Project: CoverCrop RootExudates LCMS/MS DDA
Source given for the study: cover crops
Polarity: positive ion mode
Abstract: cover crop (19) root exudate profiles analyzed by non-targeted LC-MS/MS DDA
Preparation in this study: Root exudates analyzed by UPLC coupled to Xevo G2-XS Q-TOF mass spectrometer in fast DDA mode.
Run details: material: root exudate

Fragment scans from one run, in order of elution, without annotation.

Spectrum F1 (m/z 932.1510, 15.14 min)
ProductMz:
112.0894; 399.2789; 632.0933; 635.2917; 640.7892; 678.0740; 689.4265; 698.2775; 786.9619; 789.8903; 793.0180; 805.4297; 808.7679; 932.1423
rel. int.:
1; 1; 1; 1; 1; 1; 7; 1; 1; 1; 1; 2; 1; 100

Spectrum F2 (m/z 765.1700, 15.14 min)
ProductMz:
116.0745; 173.1214; 373.0433; 391.8994; 401.0111; 433.0876; 511.1365; 546.2324; 552.3077; 574.2338; 575.4879; 577.5268; 599.1276; 674.6170; 702.6149; 723.4536; 726.5120; 736.4932; 742.1976; 748.6496; 757.0015; 765.1772
rel. int.:
1; 2; 2; 2; 2; 1; 1; 1; 1; 1; 2; 1; 2; 1; 2; 1; 1; 6; 6; 2; 2; 100

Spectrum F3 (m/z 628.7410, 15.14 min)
ProductMz:
89.0636; 131.0904; 131.1592; 133.0863; 177.1217; 178.1097; 233.9292; 239.1406; 313.6878; 327.1807; 344.7652; 357.0741; 371.1490; 419.3813; 451.2168; 543.3002; 571.4158; 583.3277; 601.1988; 613.3457; 616.8931; 624.6949
rel. int.:
37; 38; 79; 38; 46; 65; 77; 40; 42; 48; 38; 100; 90; 44; 42; 58; 38; 79; 42; 35; 44; 48

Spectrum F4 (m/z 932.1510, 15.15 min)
ProductMz:
180.0697; 310.2153; 350.2656; 539.4095; 642.2120; 646.5381; 717.6984; 726.8163; 731.1816; 798.1999; 814.5256; 881.5731; 928.1635; 932.1432
rel. int.:
1; 2; 2; 1; 1; 1; 1; 1; 3; 1; 1; 1; 1; 100

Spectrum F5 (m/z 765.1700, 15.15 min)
ProductMz:
175.1361; 261.2584; 281.0512; 369.2760; 469.3397; 477.0277; 514.3951; 562.4441; 566.4521; 589.3495; 634.4541; 701.0251; 717.8320; 727.4966; 736.4838; 736.8088; 758.1532; 759.0076
rel. int.:
49; 44; 49; 81; 46; 59; 73; 49; 54; 100; 49; 44; 49; 71; 59; 59; 68; 49

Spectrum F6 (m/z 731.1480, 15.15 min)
ProductMz:
107.9704; 309.1887; 429.6917; 430.1246; 478.3645; 479.2318; 479.9940; 531.3561; 536.9810; 553.2490; 564.4950; 581.8626; 582.9193; 600.6341; 611.3605; 703.5157; 709.4027; 726.1010; 728.7831; 729.6081; 731.1576
rel. int.:
1; 1; 1; 1; 1; 1; 3; 1; 1; 1; 1; 1; 1; 1; 1; 1; 1; 1; 1; 1; 100

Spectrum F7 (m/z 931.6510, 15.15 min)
ProductMz:
115.0842; 483.4733; 515.0916; 549.2956; 566.8838; 623.2311; 640.3759; 744.3215; 781.5562; 789.5463; 794.7898; 832.2181; 897.3213; 931.6400
rel. int.:
1; 4; 1; 1; 1; 1; 1; 1; 1; 2; 1; 1; 3; 100

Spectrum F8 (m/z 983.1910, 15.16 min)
ProductMz:
284.0471; 371.1069; 379.2343; 395.3195; 429.1041; 445.1313; 503.3306; 505.1041; 579.1293; 641.7331; 746.1636; 902.9561; 947.7037; 955.3242; 955.6629; 983.1910
rel. int.:
8; 8; 6; 6; 6; 8; 5; 5; 6; 8; 7; 6; 10; 12; 13; 100

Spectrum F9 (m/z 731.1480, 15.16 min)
ProductMz:
59.0486; 227.2074; 295.2292; 319.1783; 370.3742; 377.2161; 395.2585; 405.2168; 450.4070; 476.3448; 488.9714; 507.3698; 510.4098; 544.0540; 598.4855; 635.4161; 636.4230; 639.1269; 671.2661; 687.3637; 709.4869; 731.1559
rel. int.:
1; 1; 1; 1; 1; 1; 1; 1; 1; 1; 1; 2; 1; 1; 1; 1; 1; 1; 1; 1; 1; 100

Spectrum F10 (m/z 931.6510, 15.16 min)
ProductMz:
345.2327; 470.1566; 529.2038; 539.8865; 667.7202; 756.1523; 759.9199; 767.0413; 783.8915; 790.6263; 909.0975; 918.2884; 931.6392
rel. int.:
1; 1; 1; 1; 2; 2; 1; 1; 1; 2; 2; 2; 100

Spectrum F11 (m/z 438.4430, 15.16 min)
ProductMz:
88.1104; 89.0591; 159.0793; 170.9656; 249.0046; 286.0138; 290.7329; 309.2599; 357.1420; 358.1772; 368.3870; 389.2208; 397.1668
rel. int.:
24; 19; 26; 23; 22; 20; 25; 25; 22; 80; 100; 19; 32

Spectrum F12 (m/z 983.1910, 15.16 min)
ProductMz:
173.1194; 265.2451; 268.1174; 333.7092; 355.0667; 372.1122; 373.0983; 432.2777; 445.1030; 445.1156; 504.1046; 588.2032; 591.5652; 663.1052; 797.0594; 804.5152; 902.6996; 927.1023; 971.9461
rel. int.:
53; 36; 31; 52; 40; 100; 41; 41; 43; 41; 35; 60; 31; 31; 36; 31; 50; 60; 83

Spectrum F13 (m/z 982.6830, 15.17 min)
ProductMz:
355.0688; 355.0773; 356.0663; 357.0652; 421.2876; 429.0706; 429.0988; 593.2833; 633.4292; 648.7737; 651.1904; 665.4410; 705.5027; 778.2909; 779.1860; 812.9517; 828.5527; 887.2461; 912.5359; 915.2159; 960.3135; 982.6755
rel. int.:
3; 7; 3; 3; 4; 3; 3; 3; 4; 3; 4; 4; 5; 3; 4; 3; 3; 4; 3; 3; 3; 100

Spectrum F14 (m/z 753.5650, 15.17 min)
ProductMz:
150.0100; 173.1504; 173.1560; 199.1651; 207.9551; 271.2477; 289.2451; 399.1824; 466.0732; 491.1467; 501.9814; 563.5192; 641.4397; 649.0875; 655.5520; 703.3576; 730.8170; 731.1341; 731.4716; 736.9542; 738.4801; 753.5708
rel. int.:
5; 11; 6; 6; 4; 6; 9; 6; 6; 6; 5; 5; 13; 8; 7; 5; 20; 5; 9; 9; 5; 100

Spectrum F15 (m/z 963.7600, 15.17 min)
ProductMz:
115.0704; 277.9174; 421.2454; 527.4240; 566.7255; 570.8096; 595.3440; 615.9327; 713.7879; 738.1465; 832.9289; 854.0851; 882.9581; 922.9488; 935.9604; 963.7509
rel. int.:
3; 3; 3; 4; 9; 3; 3; 2; 3; 3; 2; 3; 3; 2; 2; 100

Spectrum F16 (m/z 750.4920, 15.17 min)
ProductMz:
182.9991; 186.1288; 269.2487; 420.1605; 470.9278; 486.4211; 515.3398; 541.9358; 710.4587; 731.4955; 732.5069; 733.7074; 750.5021
rel. int.:
2; 3; 2; 4; 2; 2; 3; 3; 3; 4; 3; 3; 100

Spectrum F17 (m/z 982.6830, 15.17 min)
ProductMz:
342.0091; 355.0602; 429.0887; 631.3284; 697.4399; 725.1836; 765.1688; 813.5876; 835.5861; 842.8778; 863.0650; 954.9575; 982.6779
rel. int.:
3; 4; 4; 5; 4; 4; 5; 3; 3; 4; 3; 3; 100

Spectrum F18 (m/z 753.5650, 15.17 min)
ProductMz:
173.1538; 265.1654; 281.8449; 291.2140; 301.2212; 372.2311; 421.2466; 450.2865; 464.1467; 500.1150; 519.3068; 529.3279; 635.3636; 641.4478; 651.5090; 663.9612; 714.4934; 726.8008; 731.1444; 731.8427; 732.1656
rel. int.:
24; 30; 49; 45; 49; 23; 23; 24; 25; 24; 29; 34; 60; 54; 23; 100; 24; 38; 67; 26; 49

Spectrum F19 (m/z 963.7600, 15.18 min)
ProductMz:
207.1328; 343.0255; 411.1456; 437.2863; 510.3113; 707.5095; 709.5605; 728.8843; 838.0557; 842.9430; 917.1911; 918.5826; 920.4103; 924.9267; 925.7876; 931.5995; 963.7511
rel. int.:
2; 4; 2; 2; 3; 3; 4; 2; 2; 4; 7; 4; 4; 2; 3; 3; 100

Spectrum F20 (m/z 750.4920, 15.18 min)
ProductMz:
59.0612; 157.1068; 345.2018; 391.1984; 426.1837; 491.3503; 523.2355; 567.5782; 596.9702; 648.9031; 687.1214; 710.9337; 710.9816; 731.1429; 733.4793
rel. int.:
63; 79; 58; 47; 61; 79; 55; 53; 50; 100; 53; 47; 95; 95; 95

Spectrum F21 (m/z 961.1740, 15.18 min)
ProductMz:
305.1754; 328.9737; 329.1878; 389.2437; 390.8181; 635.2720; 669.3537; 682.2398; 684.0710; 711.4805; 756.5458; 765.5133; 812.7680; 835.6311; 860.8889; 899.9002; 931.6619; 942.9722; 954.4976; 961.1727
rel. int.:
4; 5; 5; 4; 3; 6; 4; 3; 6; 5; 5; 6; 5; 5; 4; 4; 7; 7; 4; 100

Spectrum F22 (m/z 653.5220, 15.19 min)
ProductMz:
81.0330; 311.3407; 389.2100; 533.3508; 537.4604; 563.3729; 608.3768; 613.4777; 618.5230; 618.5895; 636.5779; 653.5182
rel. int.:
9; 19; 8; 8; 14; 9; 16; 8; 10; 8; 27; 100

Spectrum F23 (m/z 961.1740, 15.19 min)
ProductMz:
173.1196; 192.2137; 241.1114; 243.1607; 255.9504; 354.9850; 427.9194; 457.3275; 492.3912; 634.3330; 658.9617; 675.6204; 706.9966; 794.9445; 795.4056; 851.5255; 876.0854; 895.5137; 961.1689
rel. int.:
2; 20; 5; 3; 2; 2; 3; 3; 2; 3; 5; 3; 2; 3; 2; 3; 2; 3; 100

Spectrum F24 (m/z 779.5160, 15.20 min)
ProductMz:
133.0876; 171.1556; 243.1593; 299.2426; 353.6993; 376.2319; 394.9092; 443.3196; 447.2859; 487.3442; 526.4314; 527.9620; 584.3782; 612.4113; 631.4246; 700.0974; 725.4106; 735.5170; 737.4955; 739.1002; 755.3307; 779.5203
rel. int.:
3; 3; 6; 3; 4; 6; 4; 3; 3; 5; 11; 3; 3; 5; 3; 3; 4; 5; 4; 4; 13; 100

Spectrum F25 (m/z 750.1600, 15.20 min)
ProductMz:
142.9473; 159.0436; 255.2263; 267.1755; 269.2485; 289.1789; 363.2156; 363.7751; 373.1396; 421.1695; 485.3100; 486.0482; 489.7720; 565.2522; 567.3521; 669.9359; 719.3489; 730.8254; 730.8503
rel. int.:
57; 34; 36; 81; 47; 38; 42; 38; 34; 51; 36; 34; 34; 45; 100; 45; 34; 68; 43

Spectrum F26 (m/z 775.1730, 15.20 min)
ProductMz:
235.1423; 249.1732; 313.3028; 388.2289; 399.0022; 409.1613; 435.0530; 494.3919; 505.3345; 507.3320; 547.3488; 563.3916; 594.3621; 598.3954; 615.5908; 622.4207; 663.4397; 663.4614; 713.5366; 720.2719; 770.8513; 775.1829
rel. int.:
9; 5; 6; 8; 9; 7; 5; 9; 5; 6; 5; 9; 7; 7; 6; 5; 5; 5; 5; 5; 10; 100

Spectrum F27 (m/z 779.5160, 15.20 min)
ProductMz:
235.1518; 295.1617; 298.7332; 325.2335; 434.9475; 445.3012; 479.5112; 539.0851; 553.7825; 604.8845; 643.9343; 648.4369; 668.3472; 729.4499; 752.2529; 753.5175; 777.2690; 779.5240
rel. int.:
4; 8; 4; 5; 7; 6; 9; 11; 5; 4; 5; 6; 5; 5; 6; 6; 6; 100

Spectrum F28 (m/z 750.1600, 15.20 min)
ProductMz:
97.0613; 217.9465; 247.1215; 247.1673; 283.2524; 379.0750; 535.1919; 595.4916; 598.3564; 642.2295; 648.4388; 675.1896; 687.6193; 715.9467; 723.1793; 729.0744; 729.7096; 730.8044; 731.8064; 750.1616
rel. int.:
5; 4; 8; 4; 5; 5; 5; 14; 6; 8; 5; 4; 5; 4; 6; 11; 8; 7; 10; 100

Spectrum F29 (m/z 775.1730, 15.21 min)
ProductMz:
99.0793; 101.0722; 159.1358; 206.1681; 266.9444; 272.1787; 285.9511; 327.1186; 342.8965; 386.9911; 506.9801; 530.4456; 601.4585; 619.4784; 660.6445; 684.4427; 723.1736; 731.5833; 739.5479; 755.7157; 769.5453; 770.5255
rel. int.:
28; 30; 100; 27; 28; 68; 31; 42; 55; 34; 42; 54; 73; 42; 39; 28; 35; 28; 28; 31; 37; 28

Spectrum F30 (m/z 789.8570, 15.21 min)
ProductMz:
60.0482; 255.0030; 379.3040; 621.4103; 629.4305; 653.1946; 688.9371; 745.5300; 757.4760; 769.5057; 789.8509
rel. int.:
6; 5; 7; 5; 5; 5; 5; 6; 6; 7; 100

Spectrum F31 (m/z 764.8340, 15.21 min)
ProductMz:
175.1317; 231.1603; 265.8737; 320.0421; 435.0770; 463.3615; 471.1307; 511.8336; 528.2386; 577.5219; 616.4195; 629.5770; 688.5746; 696.9701; 702.6623; 705.7132; 712.4144; 723.5121; 728.5623; 764.8400
rel. int.:
3; 3; 3; 3; 4; 3; 3; 2; 3; 3; 13; 3; 4; 3; 4; 5; 3; 3; 3; 100

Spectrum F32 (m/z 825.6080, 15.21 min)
ProductMz:
57.0719; 113.0960; 117.0932; 175.1342; 179.1264; 244.1680; 291.2059; 427.1245; 497.3268; 526.3363; 534.4644; 535.1070; 589.3827; 627.9300; 741.5212; 741.5496; 744.9437; 759.2630; 779.8323; 807.6760; 811.3305; 825.6027
rel. int.:
7; 7; 9; 11; 21; 16; 6; 6; 16; 8; 8; 8; 8; 6; 6; 7; 6; 14; 7; 6; 8; 100

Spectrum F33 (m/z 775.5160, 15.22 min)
ProductMz:
115.0755; 251.1471; 309.2760; 341.3434; 367.3850; 419.1382; 467.7989; 564.7788; 651.3217; 692.9537; 725.8331; 730.3922; 730.4579; 760.9866; 771.5223; 775.5073
rel. int.:
16; 9; 10; 18; 11; 8; 11; 12; 8; 9; 11; 11; 8; 9; 7; 100

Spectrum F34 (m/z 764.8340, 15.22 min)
ProductMz:
189.2251; 202.1186; 207.1043; 290.9760; 381.2223; 409.1429; 412.8900; 526.9932; 613.0739; 630.8878; 638.9434; 681.5306; 690.0121; 691.6965; 695.0646; 705.4690; 719.5591; 742.5204; 742.5429; 754.2383
rel. int.:
41; 69; 55; 60; 46; 41; 41; 46; 53; 55; 46; 57; 46; 46; 46; 48; 48; 100; 51; 53

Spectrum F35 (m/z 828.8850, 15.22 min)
ProductMz:
357.1412; 378.7714; 414.9732; 424.9473; 552.0226; 575.1824; 648.1035; 702.5427; 750.1678; 782.6041; 787.4926; 788.5095; 788.6518; 788.9945; 799.8485; 828.8755
rel. int.:
14; 14; 20; 30; 17; 27; 17; 26; 13; 15; 25; 17; 16; 20; 17; 100

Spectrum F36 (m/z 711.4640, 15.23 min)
ProductMz:
249.1069; 276.8335; 301.2043; 309.1476; 331.1496; 375.2584; 421.1822; 538.9075; 553.9182; 595.4741; 626.3881; 663.4405; 671.4396; 683.9258; 699.4214; 711.4739
rel. int.:
2; 4; 2; 2; 2; 1; 1; 2; 2; 4; 1; 2; 2; 3; 3; 100

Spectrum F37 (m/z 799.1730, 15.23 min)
ProductMz:
234.1801; 333.2074; 351.2180; 624.3336; 637.4302; 657.1209; 714.5007; 723.5303; 745.9949; 746.9703; 749.5225; 758.8940; 759.7250; 764.7980; 795.1895
rel. int.:
19; 22; 19; 25; 42; 24; 58; 23; 22; 21; 100; 19; 21; 21; 31

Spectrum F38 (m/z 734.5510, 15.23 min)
ProductMz:
157.0865; 163.1347; 198.0797; 211.0833; 304.9692; 348.9148; 361.2709; 390.2560; 403.7383; 461.2509; 477.2570; 492.3637; 538.4913; 599.8964; 650.5719; 693.3136; 698.6581; 699.6375; 705.4246; 711.8214
rel. int.:
50; 62; 50; 58; 36; 38; 38; 42; 38; 40; 60; 44; 48; 86; 44; 40; 36; 52; 66; 100

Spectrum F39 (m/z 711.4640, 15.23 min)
ProductMz:
191.0277; 243.9371; 324.2245; 368.2444; 373.2965; 413.1583; 433.6840; 449.2602; 463.2820; 467.4083; 486.3550; 592.3691; 652.1619; 671.4342; 677.5701; 696.8023; 711.4679
rel. int.:
2; 3; 2; 2; 2; 2; 2; 3; 2; 3; 2; 3; 4; 4; 2; 10; 100

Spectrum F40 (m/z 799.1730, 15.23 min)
ProductMz:
186.1266; 234.1389; 281.0509; 364.3978; 432.9711; 532.2101; 571.4427; 646.9779; 649.4650; 714.2867; 753.2435
rel. int.:
58; 44; 64; 47; 100; 53; 40; 44; 42; 44; 42

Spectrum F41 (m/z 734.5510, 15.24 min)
ProductMz:
117.0934; 161.0200; 211.0983; 320.2301; 357.8736; 404.3765; 411.2695; 439.2869; 441.1023; 462.3167; 464.9572; 506.3636; 650.9260; 664.0837; 690.1621; 723.7355; 734.5617
rel. int.:
4; 10; 3; 5; 4; 4; 6; 4; 3; 10; 3; 5; 4; 3; 4; 5; 100

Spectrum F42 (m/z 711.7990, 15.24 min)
ProductMz:
51.9163; 174.0285; 277.0983; 343.0575; 371.0924; 420.8135; 476.0000; 544.3243; 548.0542; 589.4263; 610.3940; 635.3397; 644.3940; 671.4131; 671.4359; 672.4280; 679.3953; 685.3914; 686.6183; 711.8086
rel. int.:
2; 2; 2; 3; 2; 3; 3; 3; 2; 2; 2; 2; 2; 2; 3; 2; 2; 4; 18; 100

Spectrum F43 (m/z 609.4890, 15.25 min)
ProductMz:
110.1085; 147.1018; 175.0088; 226.9532; 278.1385; 281.0495; 355.0782; 381.0813; 388.9224; 464.4078; 503.9812; 522.2515; 534.1511; 568.2939; 605.9249
rel. int.:
49; 66; 61; 78; 54; 49; 44; 59; 100; 61; 66; 100; 59; 83; 56

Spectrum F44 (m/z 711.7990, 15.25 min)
ProductMz:
144.9811; 147.0051; 260.9871; 281.0922; 355.9517; 429.1615; 436.9938; 470.8877; 497.0027; 497.1286; 497.3488; 592.2386; 605.3891; 613.4757; 629.9697; 664.2241; 665.3110; 711.8003
rel. int.:
4; 4; 3; 4; 4; 4; 6; 5; 4; 3; 5; 3; 5; 5; 5; 8; 6; 100

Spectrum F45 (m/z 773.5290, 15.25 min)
ProductMz:
194.1180; 208.0806; 221.2025; 226.2537; 229.1377; 233.8165; 258.2214; 279.1432; 300.1670; 396.7469; 399.2075; 545.4708; 555.3701; 606.3627; 629.9226; 636.9844; 667.3398; 686.9620; 713.6330; 739.4977; 745.8461; 750.8308
rel. int.:
42; 42; 35; 44; 48; 85; 44; 35; 42; 71; 54; 35; 40; 48; 98; 44; 85; 58; 44; 100; 50; 44

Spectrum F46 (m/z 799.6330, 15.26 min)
ProductMz:
173.0568; 175.1263; 205.1569; 219.0574; 327.2857; 426.4407; 607.3407; 655.2989; 661.0551; 681.2349; 717.5572; 727.5443; 744.3297; 765.5132; 772.4850; 772.5351; 793.7128; 798.1294; 799.6309
rel. int.:
5; 5; 7; 6; 6; 9; 4; 4; 6; 7; 4; 4; 15; 5; 5; 5; 5; 5; 100

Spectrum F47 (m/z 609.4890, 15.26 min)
ProductMz:
91.0728; 222.9262; 244.9579; 256.9238; 395.3900; 396.0938; 480.1616; 518.3423; 568.4189; 569.4902
rel. int.:
36; 29; 32; 29; 35; 26; 33; 65; 100; 49

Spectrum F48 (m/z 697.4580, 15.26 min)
ProductMz:
83.0916; 115.0774; 213.0197; 235.2333; 249.1415; 319.1662; 411.3386; 528.2636; 564.8267; 582.3231; 584.8365; 597.2595; 612.3397; 615.0662; 616.9485; 647.4935; 680.4887; 693.7866; 697.4617
rel. int.:
8; 5; 9; 4; 5; 5; 5; 6; 6; 5; 4; 5; 5; 4; 4; 26; 6; 4; 100

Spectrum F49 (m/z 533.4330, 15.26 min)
ProductMz:
127.1137; 217.0844; 247.0407; 265.1143; 274.1778; 299.0789; 313.0589; 435.2790; 451.2893; 485.3009
rel. int.:
29; 30; 29; 100; 95; 37; 29; 30; 59; 30

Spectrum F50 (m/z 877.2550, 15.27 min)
ProductMz:
165.1299; 241.2007; 247.1770; 544.3596; 608.4909; 716.9672; 741.9768; 751.5001; 784.0525; 837.6575; 877.2452
rel. int.:
13; 24; 16; 16; 13; 14; 16; 19; 13; 14; 100

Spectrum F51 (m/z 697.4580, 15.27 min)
ProductMz:
89.0655; 136.0769; 136.1044; 154.1305; 173.0945; 242.9422; 262.8314; 273.9727; 295.0960; 352.1574; 429.0022; 530.3484; 535.3283; 599.3978; 612.9137; 622.4394; 625.3665; 637.5814; 657.5007; 680.2744; 686.4250
rel. int.:
54; 56; 33; 41; 30; 83; 33; 33; 65; 44; 32; 52; 40; 38; 40; 100; 38; 29; 29; 29; 43

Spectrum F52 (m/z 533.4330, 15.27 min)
ProductMz:
180.0717; 261.0815; 287.1591; 349.8158; 351.2545; 393.3026; 431.3685; 451.3008; 452.3004; 493.8799
rel. int.:
49; 56; 47; 40; 56; 56; 44; 53; 100; 64

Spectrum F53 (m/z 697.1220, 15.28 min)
ProductMz:
206.0917; 224.2119; 237.1157; 324.8313; 349.1331; 425.7748; 454.7939; 476.9850; 483.2975; 487.3407; 515.2599; 587.3914; 607.8215; 616.6050; 695.4072
rel. int.:
51; 68; 44; 44; 66; 76; 100; 56; 56; 46; 66; 54; 46; 46; 59

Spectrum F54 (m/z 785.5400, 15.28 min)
ProductMz:
107.9683; 407.2311; 523.8524; 703.5228; 703.5973; 711.4676; 715.7509; 716.9259; 731.8267; 770.7797; 781.1223; 785.5510
rel. int.:
4; 8; 8; 4; 4; 6; 7; 7; 6; 4; 4; 100

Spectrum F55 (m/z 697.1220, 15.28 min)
ProductMz:
132.9837; 213.1551; 231.1536; 311.2943; 419.2010; 453.2408; 467.9781; 474.6703; 523.8283; 552.4905; 572.8358; 596.4203; 617.5034; 628.4264; 631.1484; 637.4113; 666.9391; 681.4364
rel. int.:
16; 100; 21; 20; 21; 23; 16; 16; 19; 17; 16; 17; 24; 18; 17; 18; 23; 19

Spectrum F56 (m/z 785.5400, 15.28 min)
ProductMz:
129.0615; 133.0977; 155.1042; 207.2211; 233.1733; 311.0825; 355.0667; 544.3846; 558.4891; 638.1752; 648.7650; 662.7861; 679.3613; 702.2349; 702.9560; 716.8327; 730.8150; 785.5485
rel. int.:
4; 4; 2; 3; 3; 3; 3; 8; 2; 4; 2; 2; 3; 5; 3; 3; 2; 100

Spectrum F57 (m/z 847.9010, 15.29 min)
ProductMz:
175.0331; 192.9441; 201.0438; 235.0535; 244.2797; 252.9465; 269.1503; 361.2268; 413.8750; 418.8059; 442.2614; 478.4243; 491.2770; 543.4114; 680.5983; 690.4918; 731.8273; 732.4310; 737.4897; 737.5538; 826.5253; 847.8950
rel. int.:
16; 12; 12; 9; 11; 14; 9; 11; 14; 9; 12; 13; 10; 15; 31; 11; 10; 9; 9; 13; 24; 100

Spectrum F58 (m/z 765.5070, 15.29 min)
ProductMz:
101.0920; 131.0303; 249.8927; 297.3144; 322.1478; 369.3739; 534.3588; 561.3599; 567.1176; 573.8089; 593.8904; 597.3318; 620.3907; 738.4894; 765.5126
rel. int.:
3; 3; 4; 3; 3; 6; 4; 3; 3; 3; 6; 8; 4; 6; 100

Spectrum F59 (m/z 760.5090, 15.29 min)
ProductMz:
107.9746; 147.0666; 175.9660; 243.9461; 281.0596; 320.2276; 371.9228; 417.0298; 456.1362; 482.9407; 498.3270; 503.1028; 505.3952; 639.3381; 648.0959; 720.9367; 727.4687; 729.7104; 731.4474; 731.8203; 736.1103; 760.5071
rel. int.:
4; 3; 9; 4; 3; 4; 3; 3; 3; 3; 5; 3; 3; 3; 3; 8; 5; 3; 3; 3; 5; 100

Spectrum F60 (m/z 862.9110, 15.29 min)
ProductMz:
202.1126; 206.1087; 316.9683; 334.8539; 523.7036; 705.4453; 750.4944; 778.8946; 797.5619; 816.5416; 822.9266; 831.6951; 860.9489; 862.9158
rel. int.:
6; 6; 6; 6; 5; 5; 5; 6; 5; 7; 6; 5; 5; 100

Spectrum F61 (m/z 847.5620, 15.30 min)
ProductMz:
420.8789; 503.3030; 549.4280; 569.3628; 636.2398; 665.4395; 765.9688; 799.5008; 826.0750; 828.5480
rel. int.:
100; 44; 44; 56; 49; 44; 51; 44; 49; 61

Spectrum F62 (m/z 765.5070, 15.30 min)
ProductMz:
195.1146; 258.1140; 281.0494; 282.0553; 364.0039; 390.3047; 501.1649; 536.3788; 567.8136; 620.3887; 637.4044; 648.7939; 685.3580; 723.2711; 725.6033; 726.5119; 750.9821; 751.5150; 756.5041; 758.0565; 762.4724; 765.5184
rel. int.:
3; 3; 4; 3; 3; 3; 4; 4; 3; 3; 3; 4; 3; 3; 4; 3; 3; 3; 3; 3; 3; 100

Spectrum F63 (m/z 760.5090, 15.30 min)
ProductMz:
83.0834; 166.9137; 210.9710; 267.8296; 282.0522; 284.0572; 297.9189; 309.2851; 343.0219; 362.1548; 431.0872; 469.0454; 505.1006; 505.1208; 523.2998; 658.9106; 665.9155; 679.8974; 709.1616; 715.1917; 725.4647; 760.5038
rel. int.:
6; 7; 7; 7; 10; 12; 7; 6; 7; 9; 7; 6; 14; 35; 13; 8; 7; 7; 6; 8; 8; 100
